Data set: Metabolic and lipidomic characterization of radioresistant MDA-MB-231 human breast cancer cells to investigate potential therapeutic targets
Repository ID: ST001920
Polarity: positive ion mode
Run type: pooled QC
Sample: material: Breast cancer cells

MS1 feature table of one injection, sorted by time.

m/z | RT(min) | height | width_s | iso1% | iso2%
744.5 | 1.50 | 2.3e4 | 1 | - | -
843.0 | 1.50 | 1.7e4 | 9 | - | -
1037.9 | 1.50 | 1.7e4 | 4 | - | -
680.1 | 1.50 | 1.6e4 | 4 | 65 | -
782.5 | 1.50 | 3.3e4 | 8 | - | -
1014.0 | 1.50 | 3.0e4 | 1 | - | -
895.4 | 1.50 | 2.3e4 | 2 | 88 | -
1037.1 | 1.50 | 2.1e4 | 5 | 81 | -
775.4 | 1.50 | 2.0e4 | 2 | - | -
1169.1 | 1.50 | 1.8e4 | 13 | - | -
746.5 | 1.50 | 2.9e4 | 2 | 62 | -
768.4 | 1.50 | 2.6e4 | 8 | - | -
810.4 | 1.50 | 2.4e4 | 4 | - | -
607.9 | 1.50 | 2.3e4 | 7 | - | -
592.2 | 1.50 | 2.1e4 | 5 | - | -
812.4 | 1.50 | 1.9e4 | 10 | - | -
592.0 | 1.50 | 1.8e4 | 3 | - | -
943.9 | 1.50 | 1.6e4 | 4 | - | -
598.7 | 1.50 | 1.6e4 | 2 | - | -
532.2 | 1.51 | 3.3e4 | 6 | - | -
810.5 | 1.51 | 2.4e4 | 3 | - | -
623.0 | 1.51 | 1.9e4 | 3 | - | -
642.8 | 1.51 | 1.7e4 | 5 | - | -
840.6 | 1.51 | 1.7e4 | 1 | - | -
1168.6 | 1.51 | 1.6e4 | 2 | - | -
822.9 | 1.51 | 1.6e4 | 0 | - | -
808.5 | 1.51 | 1.8e4 | 6 | - | -
773.5 | 1.51 | 1.7e4 | 4 | - | -
576.5 | 1.51 | 2.9e4 | 9 | - | -
1008.9 | 1.51 | 2.8e4 | 6 | - | -
1072.6 | 1.51 | 2.8e4 | 1 | - | -
797.5 | 1.51 | 1.7e4 | 1 | - | -
564.4 | 1.51 | 1.7e4 | 1 | - | -
1071.2 | 1.51 | 1.6e4 | 1 | - | -
508.6 | 1.51 | 2.9e4 | 5 | - | -
592.0 | 1.51 | 2.0e4 | 2 | - | -
776.7 | 1.51 | 1.9e4 | 7 | - | -
614.9 | 1.51 | 1.8e4 | 7 | - | -
783.6 | 1.51 | 1.8e4 | 11 | - | -
831.7 | 1.51 | 1.8e4 | 5 | - | -
1039.1 | 1.51 | 1.7e4 | 2 | - | -
607.8 | 1.51 | 1.6e4 | 2 | - | -
824.4 | 1.51 | 1.6e4 | 3 | - | -
734.5 | 1.51 | 3.1e4 | 4 | - | -
594.1 | 1.52 | 2.8e4 | 2 | - | -
822.7 | 1.52 | 2.4e4 | 3 | - | -
782.8 | 1.52 | 2.0e4 | 2 | - | -
1036.7 | 1.52 | 2.0e4 | 3 | - | -
811.5 | 1.52 | 1.8e4 | 6 | - | -
752.4 | 1.52 | 1.7e4 | 4 | - | -
826.1 | 1.52 | 1.7e4 | 8 | - | -
1156.1 | 1.52 | 1.6e4 | 1 | - | -
796.2 | 1.52 | 1.6e4 | 8 | - | -
785.5 | 1.52 | 3.4e4 | 5 | - | -
768.4 | 1.52 | 2.7e4 | 6 | - | -
806.4 | 1.52 | 2.0e4 | 10 | - | -
480.6 | 1.52 | 1.9e4 | 3 | - | -
600.5 | 1.52 | 1.8e4 | 4 | - | -
533.2 | 1.52 | 1.7e4 | 4 | - | -
811.1 | 1.52 | 1.6e4 | 1 | - | -
612.0 | 1.52 | 2.6e4 | 14 | - | -
895.6 | 1.52 | 2.6e4 | 8 | - | -
733.8 | 1.52 | 2.5e4 | 1 | - | -
575.6 | 1.52 | 2.2e4 | 2 | - | -
1036.4 | 1.52 | 2.2e4 | 6 | - | -
1168.3 | 1.52 | 2.0e4 | 17 | - | -
598.9 | 1.52 | 1.8e4 | 7 | - | -
789.5 | 1.52 | 2.9e4 | 2 | - | -
504.6 | 1.52 | 1.7e4 | 2 | - | -
777.0 | 1.52 | 1.6e4 | 9 | - | -
624.1 | 1.52 | 1.6e4 | 5 | - | -
985.2 | 1.52 | 2.5e4 | 2 | 89 | -
824.1 | 1.52 | 1.9e4 | 7 | - | -
630.7 | 1.52 | 1.7e4 | 9 | - | -
836.3 | 1.52 | 1.7e4 | 7 | - | -
1042.1 | 1.52 | 1.6e4 | 3 | - | -
798.3 | 1.53 | 1.9e4 | 7 | - | -
822.1 | 1.53 | 1.9e4 | 4 | - | -
585.0 | 1.53 | 2.7e4 | 5 | - | -
748.5 | 1.53 | 2.4e4 | 6 | - | -
625.2 | 1.53 | 2.3e4 | 13 | - | -
592.4 | 1.53 | 2.2e4 | 5 | - | -
706.5 | 1.53 | 2.1e4 | 4 | - | -
985.2 | 1.53 | 2.0e4 | 9 | - | -
830.0 | 1.53 | 2.0e4 | 3 | - | -
614.1 | 1.53 | 1.8e4 | 3 | - | -
1035.7 | 1.53 | 2.3e4 | 4 | - | -
816.1 | 1.53 | 2.1e4 | 8 | - | -
795.8 | 1.53 | 2.0e4 | 4 | - | -
537.1 | 1.53 | 2.0e4 | 7 | - | -
822.5 | 1.53 | 1.9e4 | 6 | - | -
811.3 | 1.53 | 1.7e4 | 4 | - | -
746.4 | 1.53 | 3.2e4 | 1 | - | -
985.3 | 1.53 | 2.5e4 | 9 | - | -
704.4 | 1.53 | 2.1e4 | 5 | - | -
1156.3 | 1.53 | 1.9e4 | 1 | - | -
1018.5 | 1.53 | 1.7e4 | 1 | - | -
1041.7 | 1.53 | 1.7e4 | 2 | - | -
612.6 | 1.53 | 1.6e4 | 4 | - | -
783.6 | 1.53 | 2.6e4 | 9 | - | -
794.5 | 1.53 | 2.4e4 | 5 | - | -
798.7 | 1.53 | 2.3e4 | 16 | - | -
1034.9 | 1.53 | 1.9e4 | 2 | - | -
537.2 | 1.53 | 1.6e4 | 10 | - | -
764.2 | 1.54 | 2.0e4 | 1 | - | -
670.5 | 1.54 | 1.9e4 | 2 | - | -
706.7 | 1.54 | 1.7e4 | 2 | 68 | -
1055.5 | 1.54 | 1.7e4 | 5 | - | -
808.8 | 1.54 | 1.7e4 | 2 | - | -
894.5 | 1.54 | 1.6e4 | 1 | - | -
746.5 | 1.54 | 2.9e4 | 3 | 72 | -
564.2 | 1.54 | 2.3e4 | 13 | - | -
835.1 | 1.54 | 2.1e4 | 3 | 72 | -
685.3 | 1.54 | 2.0e4 | 5 | - | -
614.8 | 1.54 | 2.0e4 | 10 | - | -
707.6 | 1.54 | 1.8e4 | 10 | - | -
641.1 | 1.54 | 1.8e4 | 2 | - | -
616.7 | 1.54 | 1.8e4 | 9 | - | -
590.7 | 1.54 | 1.7e4 | 6 | - | -
769.5 | 1.54 | 1.7e4 | 4 | - | -
703.3 | 1.54 | 2.2e4 | 12 | - | -
596.0 | 1.54 | 3.0e4 | 3 | - | -
562.7 | 1.54 | 2.2e4 | 3 | - | -
799.7 | 1.54 | 2.1e4 | 4 | - | -
799.1 | 1.54 | 1.7e4 | 3 | - | -
984.6 | 1.54 | 1.6e4 | 1 | - | -
895.9 | 1.54 | 2.6e4 | 4 | - | -
626.3 | 1.54 | 2.0e4 | 3 | - | -
522.4 | 1.54 | 1.9e4 | 13 | - | -
772.6 | 1.54 | 1.8e4 | 16 | - | -
606.8 | 1.54 | 1.8e4 | 10 | - | -
770.5 | 1.54 | 1.6e4 | 2 | - | -
762.7 | 1.55 | 2.6e4 | 4 | - | -
806.1 | 1.55 | 2.4e4 | 9 | 46 | -
623.2 | 1.55 | 1.9e4 | 5 | - | -
594.6 | 1.55 | 3.3e4 | 4 | - | -
817.1 | 1.55 | 3.0e4 | 19 | - | -
684.0 | 1.55 | 2.0e4 | 7 | - | -
766.3 | 1.55 | 1.8e4 | 7 | - | -
1058.8 | 1.55 | 1.6e4 | 1 | - | -
579.0 | 1.55 | 3.1e4 | 7 | - | -
592.9 | 1.55 | 2.7e4 | 1 | - | -
809.4 | 1.55 | 2.4e4 | 5 | 61 | -
810.8 | 1.55 | 2.3e4 | 4 | - | -
747.6 | 1.55 | 2.0e4 | 3 | - | -
721.5 | 1.55 | 1.9e4 | 1 | - | -
1033.3 | 1.55 | 1.8e4 | 2 | - | -
731.6 | 1.55 | 1.8e4 | 1 | - | -
624.5 | 1.55 | 1.8e4 | 8 | - | -
836.5 | 1.55 | 1.7e4 | 3 | - | -
676.9 | 1.55 | 1.7e4 | 2 | - | -
776.0 | 1.55 | 1.7e4 | 4 | - | -
774.7 | 1.55 | 2.4e4 | 13 | - | -
823.3 | 1.55 | 2.3e4 | 3 | - | -
797.2 | 1.55 | 1.8e4 | 3 | - | -
747.0 | 1.55 | 1.7e4 | 3 | - | -
642.3 | 1.55 | 1.6e4 | 9 | - | -
897.1 | 1.55 | 1.6e4 | 5 | - | -
609.0 | 1.55 | 3.4e4 | 12 | - | -
532.1 | 1.55 | 2.7e4 | 5 | - | -
785.3 | 1.55 | 2.6e4 | 2 | - | -
585.0 | 1.55 | 2.3e4 | 9 | - | -
799.7 | 1.55 | 2.1e4 | 2 | - | -
598.9 | 1.55 | 1.9e4 | 8 | - | -
624.1 | 1.55 | 1.8e4 | 4 | - | -
690.5 | 1.55 | 1.7e4 | 1 | - | -
769.4 | 1.55 | 1.7e4 | 4 | - | -
834.7 | 1.56 | 2.5e4 | 12 | - | -
812.5 | 1.56 | 1.9e4 | 11 | - | -
623.3 | 1.56 | 1.8e4 | 1 | - | -
820.9 | 1.56 | 2.3e4 | 6 | - | -
593.7 | 1.56 | 2.0e4 | 1 | - | -
707.4 | 1.56 | 2.0e4 | 4 | - | -
607.2 | 1.56 | 1.9e4 | 21 | - | -
792.5 | 1.56 | 1.9e4 | 5 | - | -
586.3 | 1.56 | 1.8e4 | 4 | - | -
504.6 | 1.56 | 1.8e4 | 2 | - | -
626.0 | 1.56 | 1.6e4 | 2 | - | -
627.8 | 1.56 | 1.6e4 | 6 | - | -
1014.2 | 1.56 | 3.0e4 | 3 | - | -
759.6 | 1.56 | 2.8e4 | 8 | - | -
1034.7 | 1.56 | 2.2e4 | 4 | - | -
824.0 | 1.56 | 1.9e4 | 4 | - | -
640.2 | 1.56 | 1.8e4 | 9 | - | -
812.8 | 1.56 | 1.6e4 | 1 | - | -
837.0 | 1.56 | 1.6e4 | 2 | - | -
808.6 | 1.56 | 2.8e4 | 2 | - | -
613.2 | 1.56 | 2.1e4 | 7 | - | -
1036.5 | 1.56 | 2.0e4 | 5 | - | -
764.4 | 1.56 | 1.6e4 | 4 | - | -
720.5 | 1.56 | 3.4e4 | 3 | 60 | -
818.1 | 1.56 | 3.1e4 | 4 | - | -
896.2 | 1.56 | 2.4e4 | 6 | - | -
817.1 | 1.57 | 3.3e4 | 9 | - | -
642.0 | 1.57 | 1.8e4 | 11 | - | -
1045.1 | 1.57 | 1.7e4 | 1 | 72 | -
577.6 | 1.57 | 2.4e4 | 11 | - | -
832.6 | 1.57 | 2.3e4 | 9 | - | -
564.3 | 1.57 | 2.3e4 | 8 | - | -
533.1 | 1.57 | 2.0e4 | 3 | - | -
762.9 | 1.57 | 1.8e4 | 2 | - | -
759.8 | 1.57 | 2.8e4 | 2 | - | -
796.4 | 1.57 | 2.3e4 | 8 | - | -
685.1 | 1.57 | 2.1e4 | 7 | - | -
598.4 | 1.57 | 2.0e4 | 5 | - | -
677.2 | 1.57 | 1.7e4 | 8 | - | -
1168.4 | 1.57 | 1.7e4 | 2 | - | -
537.0 | 1.57 | 1.6e4 | 3 | - | -
608.7 | 1.57 | 3.0e4 | 4 | - | -
641.3 | 1.57 | 2.3e4 | 2 | - | -
615.2 | 1.57 | 1.8e4 | 3 | - | -
1015.4 | 1.57 | 1.6e4 | 5 | - | -
595.3 | 1.58 | 2.9e4 | 3 | - | -
816.4 | 1.58 | 2.4e4 | 5 | - | -
748.3 | 1.58 | 2.2e4 | 3 | - | -
895.0 | 1.58 | 1.9e4 | 6 | - | -
1037.9 | 1.58 | 1.8e4 | 5 | - | -
961.0 | 1.58 | 1.7e4 | 1 | - | -
592.9 | 1.58 | 2.8e4 | 3 | - | -
721.3 | 1.58 | 2.3e4 | 8 | - | -
480.6 | 1.58 | 2.0e4 | 6 | - | -
794.5 | 1.58 | 2.0e4 | 3 | - | -
616.8 | 1.58 | 1.7e4 | 9 | - | -
607.5 | 1.58 | 1.7e4 | 2 | - | -
987.3 | 1.58 | 1.7e4 | 2 | - | -
537.5 | 1.58 | 1.6e4 | 1 | - | -
687.2 | 1.58 | 1.6e4 | 2 | - | -
579.2 | 1.58 | 3.2e4 | 4 | - | -
609.7 | 1.58 | 2.5e4 | 3 | - | -
1071.7 | 1.58 | 1.6e4 | 2 | - | -
944.0 | 1.58 | 1.6e4 | 6 | - | -
578.1 | 1.58 | 3.1e4 | 9 | - | -
762.5 | 1.58 | 3.0e4 | 6 | - | -
768.7 | 1.58 | 2.0e4 | 2 | - | -
617.1 | 1.58 | 1.7e4 | 2 | 62 | -
810.5 | 1.58 | 2.2e4 | 8 | 80 | -
775.4 | 1.58 | 1.8e4 | 5 | - | -
945.0 | 1.58 | 1.7e4 | 3 | - | -
707.6 | 1.58 | 1.6e4 | 7 | - | -
641.3 | 1.58 | 1.6e4 | 2 | - | -
834.0 | 1.59 | 2.7e4 | 13 | - | -
789.8 | 1.59 | 2.6e4 | 5 | - | -
808.6 | 1.59 | 2.5e4 | 6 | - | -
896.9 | 1.59 | 1.7e4 | 5 | - | -
504.8 | 1.59 | 1.6e4 | 2 | - | -
895.5 | 1.59 | 2.6e4 | 4 | - | -
576.8 | 1.59 | 2.5e4 | 5 | - | -
823.2 | 1.59 | 2.0e4 | 2 | - | -
831.1 | 1.59 | 1.8e4 | 4 | - | -
794.5 | 1.59 | 1.8e4 | 4 | - | -
792.2 | 1.59 | 1.6e4 | 2 | - | -
686.5 | 1.59 | 1.6e4 | 3 | - | -
609.3 | 1.59 | 2.8e4 | 4 | - | -
1013.8 | 1.59 | 2.7e4 | 1 | - | -
768.4 | 1.59 | 2.6e4 | 9 | - | -
1035.2 | 1.59 | 2.4e4 | 3 | - | -
744.5 | 1.59 | 2.2e4 | 6 | - | -
791.3 | 1.59 | 1.7e4 | 5 | - | -
772.8 | 1.59 | 1.6e4 | 1 | - | -
504.6 | 1.59 | 1.6e4 | 2 | - | -
816.7 | 1.59 | 2.7e4 | 3 | - | -
832.0 | 1.59 | 2.4e4 | 10 | - | -
508.7 | 1.59 | 2.3e4 | 3 | - | -
835.2 | 1.59 | 2.2e4 | 6 | - | -
612.8 | 1.59 | 1.9e4 | 5 | - | -
791.1 | 1.59 | 1.9e4 | 10 | - | -
776.1 | 1.59 | 1.8e4 | 9 | - | -
616.0 | 1.59 | 1.7e4 | 7 | - | -
1064.6 | 1.59 | 1.6e4 | 1 | - | -
746.5 | 1.59 | 3.0e4 | 4 | - | -
734.7 | 1.59 | 2.7e4 | 2 | - | -
748.5 | 1.59 | 2.2e4 | 5 | - | -
798.7 | 1.59 | 2.2e4 | 5 | - | -
627.2 | 1.59 | 2.2e4 | 13 | - | -
648.7 | 1.59 | 1.6e4 | 3 | - | -
804.8 | 1.60 | 2.8e4 | 4 | - | -
822.8 | 1.60 | 1.9e4 | 3 | - | -
809.2 | 1.60 | 1.9e4 | 8 | - | -
746.1 | 1.60 | 1.9e4 | 2 | - | -
842.6 | 1.60 | 1.8e4 | 5 | - | -
895.5 | 1.60 | 2.4e4 | 6 | - | -
718.1 | 1.60 | 2.0e4 | 4 | - | -
1072.0 | 1.60 | 1.7e4 | 1 | - | -
685.9 | 1.60 | 1.7e4 | 4 | - | -
578.8 | 1.60 | 3.5e4 | 3 | - | -
775.4 | 1.60 | 2.1e4 | 4 | - | -
747.8 | 1.60 | 1.9e4 | 2 | - | -
577.1 | 1.60 | 1.9e4 | 2 | - | -
607.8 | 1.60 | 1.9e4 | 2 | - | -
762.4 | 1.60 | 3.0e4 | 11 | - | -
774.4 | 1.60 | 2.6e4 | 5 | - | -
783.6 | 1.60 | 2.5e4 | 3 | - | -
744.5 | 1.60 | 2.0e4 | 4 | - | -
814.3 | 1.60 | 1.7e4 | 3 | - | -
565.1 | 1.60 | 1.7e4 | 13 | - | -
731.7 | 1.60 | 1.6e4 | 1 | - | -
686.0 | 1.60 | 1.9e4 | 11 | - | -
944.0 | 1.60 | 1.8e4 | 12 | - | -
600.9 | 1.60 | 1.6e4 | 2 | - | -
578.8 | 1.61 | 3.2e4 | 5 | - | -
814.9 | 1.61 | 2.2e4 | 4 | - | -
1033.2 | 1.61 | 2.0e4 | 9 | 75 | -
630.8 | 1.61 | 1.7e4 | 10 | - | -
825.2 | 1.61 | 1.7e4 | 11 | - | -
813.7 | 1.61 | 1.6e4 | 5 | - | -
532.2 | 1.61 | 2.5e4 | 4 | - | -
684.0 | 1.61 | 2.4e4 | 7 | - | -
790.5 | 1.61 | 2.3e4 | 14 | 60 | -
831.9 | 1.61 | 1.9e4 | 6 | - | -
606.8 | 1.61 | 1.7e4 | 8 | - | -
799.5 | 1.61 | 2.6e4 | 2 | - | -
986.4 | 1.61 | 2.1e4 | 5 | - | -
624.7 | 1.61 | 1.8e4 | 1 | - | -
1071.8 | 1.61 | 1.6e4 | 4 | 87 | -
718.4 | 1.61 | 2.9e4 | 1 | - | -
746.6 | 1.61 | 2.9e4 | 3 | - | -
815.3 | 1.61 | 2.4e4 | 3 | - | -
906.2 | 1.61 | 1.8e4 | 3 | - | -
797.7 | 1.61 | 1.7e4 | 5 | - | -
1086.6 | 1.61 | 1.6e4 | 1 | - | -
776.8 | 1.61 | 1.6e4 | 4 | - | -
773.2 | 1.61 | 1.8e4 | 3 | - | -
563.8 | 1.61 | 1.7e4 | 3 | - | -
592.8 | 1.62 | 3.0e4 | 10 | - | -
1036.1 | 1.62 | 2.8e4 | 5 | - | -
703.5 | 1.62 | 2.2e4 | 4 | - | -
775.1 | 1.62 | 2.1e4 | 12 | - | -
792.6 | 1.62 | 1.9e4 | 8 | - | -
720.4 | 1.62 | 3.4e4 | 1 | - | -
810.5 | 1.62 | 2.1e4 | 7 | - | -
1037.5 | 1.62 | 2.0e4 | 2 | - | -
782.6 | 1.62 | 3.5e4 | 7 | - | -
733.6 | 1.62 | 3.4e4 | 5 | - | -
626.3 | 1.62 | 2.3e4 | 5 | - | -
624.1 | 1.62 | 1.8e4 | 4 | - | -
814.6 | 1.62 | 2.9e4 | 9 | - | -
1009.8 | 1.62 | 2.2e4 | 1 | - | -
960.0 | 1.62 | 1.8e4 | 4 | - | -
626.5 | 1.62 | 2.3e4 | 8 | - | -
806.6 | 1.62 | 2.0e4 | 9 | 60 | -
1014.7 | 1.62 | 2.0e4 | 2 | - | -
719.4 | 1.62 | 1.8e4 | 9 | - | -
777.0 | 1.62 | 1.6e4 | 10 | - | -
818.1 | 1.63 | 3.2e4 | 5 | - | -
592.6 | 1.63 | 2.9e4 | 6 | - | -
704.7 | 1.63 | 2.1e4 | 3 | - | -
719.9 | 1.63 | 2.0e4 | 2 | - | -
790.6 | 1.63 | 1.9e4 | 2 | - | -
791.3 | 1.63 | 1.8e4 | 2 | - | -
833.1 | 1.63 | 1.8e4 | 0 | - | -
1089.0 | 1.63 | 1.8e4 | 2 | - | -
612.7 | 1.63 | 2.1e4 | 6 | - | -
823.4 | 1.63 | 2.0e4 | 4 | - | -
671.0 | 1.63 | 1.8e4 | 2 | - | -
1008.8 | 1.63 | 2.7e4 | 4 | - | -
627.3 | 1.63 | 2.7e4 | 4 | - | -
841.2 | 1.63 | 1.9e4 | 1 | 49 | -
595.1 | 1.63 | 3.5e4 | 4 | - | -
532.1 | 1.63 | 2.7e4 | 3 | - | -
565.1 | 1.63 | 1.9e4 | 2 | - | -
1154.7 | 1.63 | 1.8e4 | 1 | - | -
624.2 | 1.64 | 1.9e4 | 6 | - | -
734.1 | 1.64 | 1.7e4 | 2 | - | -
504.6 | 1.64 | 1.7e4 | 4 | - | -
608.6 | 1.64 | 3.0e4 | 4 | - | -
895.5 | 1.64 | 2.3e4 | 8 | - | -
810.7 | 1.64 | 1.8e4 | 2 | - | -
778.1 | 1.64 | 1.7e4 | 4 | - | -
831.2 | 1.64 | 1.6e4 | 5 | - | -
1013.6 | 1.64 | 3.4e4 | 1 | - | -
578.3 | 1.64 | 3.2e4 | 5 | - | -
1036.4 | 1.64 | 2.3e4 | 6 | - | -
616.8 | 1.64 | 1.8e4 | 4 | - | -
522.6 | 1.64 | 1.6e4 | 3 | - | -
641.9 | 1.64 | 1.6e4 | 5 | - | -
586.1 | 1.64 | 1.6e4 | 5 | - | -
784.3 | 1.64 | 3.1e4 | 8 | - | -
895.1 | 1.64 | 2.3e4 | 9 | - | -
775.0 | 1.64 | 2.1e4 | 4 | - | -
783.4 | 1.64 | 2.1e4 | 9 | - | -
612.4 | 1.64 | 2.0e4 | 4 | - | -
1042.1 | 1.64 | 1.9e4 | 4 | - | -
624.9 | 1.65 | 2.4e4 | 3 | - | -
1034.5 | 1.65 | 2.0e4 | 9 | - | -
1041.7 | 1.65 | 1.8e4 | 4 | - | -
1037.8 | 1.65 | 1.7e4 | 6 | - | -
1041.9 | 1.65 | 1.6e4 | 3 | - | -
1014.3 | 1.65 | 2.6e4 | 10 | - | -
945.2 | 1.65 | 2.2e4 | 1 | 52 | -
592.2 | 1.65 | 2.2e4 | 2 | - | -
563.7 | 1.65 | 2.0e4 | 2 | - | -
1033.5 | 1.65 | 1.7e4 | 2 | - | -
811.5 | 1.65 | 1.7e4 | 4 | - | -
585.2 | 1.65 | 2.7e4 | 6 | - | -
706.5 | 1.65 | 2.1e4 | 6 | - | -
986.3 | 1.65 | 2.1e4 | 7 | - | -
641.2 | 1.65 | 1.9e4 | 4 | - | -
818.2 | 1.65 | 3.3e4 | 6 | - | -
812.7 | 1.65 | 3.0e4 | 1 | - | -
896.3 | 1.65 | 2.5e4 | 10 | - | -
